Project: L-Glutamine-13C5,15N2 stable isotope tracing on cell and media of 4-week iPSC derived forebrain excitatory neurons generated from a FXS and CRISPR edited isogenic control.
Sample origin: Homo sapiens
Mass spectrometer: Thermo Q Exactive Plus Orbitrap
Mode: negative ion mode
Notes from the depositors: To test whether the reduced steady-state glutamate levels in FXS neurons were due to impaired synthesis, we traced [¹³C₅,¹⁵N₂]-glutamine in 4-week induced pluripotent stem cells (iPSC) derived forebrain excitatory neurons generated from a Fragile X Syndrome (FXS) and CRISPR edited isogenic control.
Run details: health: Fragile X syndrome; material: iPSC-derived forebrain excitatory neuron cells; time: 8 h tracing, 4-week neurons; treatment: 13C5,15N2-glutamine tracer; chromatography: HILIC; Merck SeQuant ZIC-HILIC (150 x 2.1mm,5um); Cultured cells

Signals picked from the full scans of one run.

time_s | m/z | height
345 | 146.045 | 2.1e5
345 | 154.086 | 1.4e5
345 | 193.071 | 1.2e5
345 | 260.114 | 1.6e5
346 | 158.081 | 3.6e5
346 | 158.060 | 1.6e5
346 | 213.186 | 9.6e4
347 | 236.970 | 1.4e5
347 | 388.143 | 1.2e5
347 | 516.264 | 8.8e4
348 | 565.243 | 6.3e5
348 | 95.979 | 4.1e5
348 | 87.039 | 2.9e5
348 | 96.976 | 2.9e5
348 | 218.103 | 2.1e5
348 | 564.246 | 1.7e5
348 | 146.024 | 1.6e5
348 | 224.093 | 9.1e4
348 | 524.210 | 1.7e5
349 | 455.135 | 5.7e5
349 | 74.023 | 3.5e5
349 | 414.101 | 3.4e5
349 | 557.257 | 1.1e5
349 | 437.162 | 1.1e5
349 | 429.176 | 3.5e5
351 | 105.045 | 8.6e5
351 | 134.035 | 8.6e5
351 | 171.067 | 8.3e5
351 | 130.040 | 8.1e5
351 | 81.044 | 7.9e5
351 | 123.055 | 7.4e5
351 | 159.067 | 7.2e5
351 | 150.066 | 7.2e5
351 | 124.051 | 6.4e5
351 | 107.024 | 6.4e5
351 | 90.008 | 6.3e5
351 | 186.078 | 6.1e5
351 | 147.067 | 5.9e5
351 | 95.024 | 5.8e5
351 | 175.062 | 5.7e5
351 | 110.035 | 5.1e5
351 | 108.019 | 5.0e5
351 | 189.078 | 4.5e5
351 | 137.035 | 4.4e5
351 | 93.008 | 4.1e5
351 | 144.056 | 3.9e5
351 | 172.062 | 3.8e5
351 | 125.035 | 3.8e5
351 | 111.055 | 3.8e5
351 | 146.071 | 3.7e5
351 | 138.066 | 3.7e5
351 | 177.077 | 3.7e5
351 | 187.062 | 3.5e5
351 | 198.078 | 3.4e5
351 | 97.039 | 3.3e5
351 | 84.008 | 3.2e5
351 | 134.071 | 3.2e5
351 | 108.055 | 3.0e5
351 | 160.051 | 3.0e5
351 | 96.055 | 2.9e5
351 | 202.073 | 2.8e5
351 | 146.035 | 2.8e5
351 | 173.046 | 2.8e5
351 | 114.018 | 2.7e5
351 | 190.073 | 2.6e5
351 | 341.120 | 2.4e5
351 | 111.019 | 2.4e5
351 | 213.089 | 2.4e5
351 | 184.062 | 2.3e5
351 | 214.073 | 2.3e5
351 | 210.078 | 2.3e5
351 | 113.034 | 2.2e5
351 | 139.050 | 2.2e5
351 | 216.089 | 2.2e5
351 | 133.040 | 2.1e5
351 | 119.024 | 2.1e5
351 | 185.082 | 2.1e5
351 | 201.078 | 2.1e5
351 | 150.030 | 2.0e5
351 | 152.046 | 2.0e5
351 | 151.050 | 2.0e5
351 | 96.008 | 2.0e5
351 | 119.060 | 2.0e5
351 | 164.046 | 1.9e5
351 | 166.061 | 1.9e5
351 | 161.082 | 1.9e5
351 | 203.093 | 1.9e5
351 | 138.030 | 1.9e5
351 | 165.077 | 1.9e5
351 | 133.059 | 1.9e5
351 | 123.019 | 1.7e5
351 | 140.046 | 1.7e5
351 | 212.094 | 1.7e5
351 | 135.067 | 1.7e5
351 | 147.030 | 1.7e5
351 | 160.062 | 1.7e5
351 | 164.082 | 1.6e5
351 | 169.051 | 1.6e5
351 | 115.050 | 1.6e5
351 | 94.040 | 1.4e5
